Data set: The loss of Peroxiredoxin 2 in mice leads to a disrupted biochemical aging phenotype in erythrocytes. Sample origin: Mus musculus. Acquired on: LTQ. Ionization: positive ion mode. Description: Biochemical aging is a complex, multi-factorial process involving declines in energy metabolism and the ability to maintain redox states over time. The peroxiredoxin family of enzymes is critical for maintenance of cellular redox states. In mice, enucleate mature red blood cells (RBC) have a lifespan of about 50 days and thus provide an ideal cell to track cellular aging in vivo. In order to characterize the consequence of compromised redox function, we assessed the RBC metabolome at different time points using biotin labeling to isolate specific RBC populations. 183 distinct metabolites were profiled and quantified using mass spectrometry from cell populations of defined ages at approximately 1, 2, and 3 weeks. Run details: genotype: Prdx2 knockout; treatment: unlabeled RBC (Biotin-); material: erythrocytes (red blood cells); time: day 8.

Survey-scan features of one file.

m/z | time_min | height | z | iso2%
102.2 | 6.13 | 3.4e5 | 1 | -
206.0 | 6.13 | 1.2e5 | - | -
426.1 | 6.13 | 7.5e4 | - | -
172.9 | 6.14 | 6.8e5 | - | -
805.0 | 6.14 | 1.9e5 | - | -
328.7 | 6.14 | 8.4e4 | - | -
526.1 | 6.14 | 7.6e4 | - | -
206.7 | 6.15 | 2.1e5 | - | -
355.2 | 6.15 | 2.0e5 | 1 | -
483.3 | 6.15 | 1.8e5 | - | -
204.7 | 6.15 | 3.6e5 | - | -
177.0 | 6.15 | 2.3e5 | - | -
804.0 | 6.15 | 9.2e4 | - | -
615.5 | 6.15 | 7.7e4 | 1 | -
484.0 | 6.16 | 3.3e5 | 1 | 6
224.0 | 6.16 | 7.8e4 | - | -
194.8 | 6.17 | 2.8e5 | - | -
411.0 | 6.17 | 2.6e5 | - | -
330.7 | 6.17 | 9.9e4 | - | -
312.4 | 6.17 | 7.7e4 | - | -
394.5 | 6.17 | 2.1e5 | - | -
207.9 | 6.17 | 7.2e4 | - | -
784.4 | 6.18 | 2.2e5 | - | -
148.9 | 6.19 | 4.2e5 | - | -
806.4 | 6.19 | 1.5e5 | - | -
204.1 | 6.19 | 8.7e4 | - | -
407.4 | 6.19 | 9.8e4 | - | -
724.3 | 6.20 | 1.8e5 | 1 | -
830.0 | 6.20 | 1.6e5 | - | -
785.5 | 6.20 | 1.1e5 | - | -
401.4 | 6.20 | 9.2e4 | 1 | -
338.3 | 6.21 | 1.0e5 | 1 | -
198.9 | 6.21 | 3.2e5 | - | -
666.2 | 6.21 | 1.0e5 | 1 | 17
200.8 | 6.22 | 1.4e5 | - | -
180.8 | 6.23 | 8.6e5 | - | -
835.0 | 6.23 | 7.4e4 | 1 | -
354.2 | 6.23 | 9.6e5 | - | -
423.0 | 6.23 | 6.8e5 | 1 | -
829.2 | 6.23 | 2.1e5 | - | -
856.9 | 6.23 | 1.7e5 | - | -
208.7 | 6.23 | 1.6e5 | - | -
422.3 | 6.23 | 1.4e5 | - | -
857.7 | 6.24 | 2.9e5 | 1 | -
180.1 | 6.24 | 1.8e5 | - | -
392.1 | 6.24 | 7.6e4 | - | -
435.4 | 6.25 | 5.4e5 | 1 | -
853.0 | 6.25 | 4.2e5 | - | -
434.3 | 6.25 | 2.6e5 | - | -
186.9 | 6.25 | 1.1e5 | - | -
441.3 | 6.25 | 1.0e5 | 1 | -
433.1 | 6.25 | 7.7e4 | - | -
439.5 | 6.25 | 7.3e4 | - | -
419.0 | 6.26 | 2.1e6 | 1 | 6
853.4 | 6.26 | 7.3e5 | - | -
435.9 | 6.26 | 3.6e5 | 1 | -
852.0 | 6.26 | 1.3e5 | - | -
477.9 | 6.26 | 1.1e5 | 1 | -
101.2 | 6.26 | 8.5e4 | - | -
434.9 | 6.26 | 3.6e5 | - | -
855.1 | 6.26 | 1.3e5 | 1 | -
828.7 | 6.26 | 1.2e5 | - | -
155.1 | 6.26 | 8.5e4 | - | -
167.0 | 6.27 | 1.6e5 | - | -
611.2 | 6.27 | 1.2e5 | - | -
636.2 | 6.27 | 3.4e5 | 1 | 10
854.4 | 6.27 | 1.9e5 | - | -
196.8 | 6.28 | 2.2e5 | - | -
433.8 | 6.28 | 1.2e5 | - | -
164.9 | 6.29 | 4.3e5 | 1 | -
174.2 | 6.29 | 1.3e5 | - | -
410.8 | 6.29 | 9.7e4 | - | -
204.0 | 6.29 | 8.9e4 | - | -
279.1 | 6.29 | 8.3e4 | - | -
246.0 | 6.32 | 3.1e5 | 1 | 7
229.1 | 6.32 | 1.1e5 | - | -
202.0 | 6.32 | 8.5e4 | - | -
172.1 | 6.32 | 8.3e4 | - | -
336.8 | 6.34 | 9.2e4 | - | -
203.0 | 6.34 | 8.2e4 | - | -
198.0 | 6.34 | 1.7e5 | - | -
124.1 | 6.34 | 8.1e4 | - | -
411.3 | 6.35 | 1.6e5 | - | -
186.1 | 6.37 | 8.6e4 | - | -
324.3 | 6.38 | 1.5e5 | 1 | -
169.1 | 6.38 | 1.3e5 | - | -
234.1 | 6.38 | 1.1e5 | - | -
168.1 | 6.40 | 7.7e4 | - | -
164.0 | 6.40 | 1.9e5 | - | -
150.1 | 6.42 | 8.4e4 | - | -
185.1 | 6.42 | 7.3e4 | - | -
151.1 | 6.42 | 2.0e5 | - | -
135.1 | 6.42 | 1.8e5 | - | -
182.0 | 6.42 | 1.1e5 | - | -
152.1 | 6.43 | 9.3e4 | - | -
195.8 | 6.45 | 8.3e5 | - | -
209.8 | 6.52 | 1.3e5 | - | -
394.5 | 6.53 | 1.1e5 | - | -
148.1 | 7.07 | 8.9e4 | - | -
148.1 | 7.18 | 8.4e4 | - | -
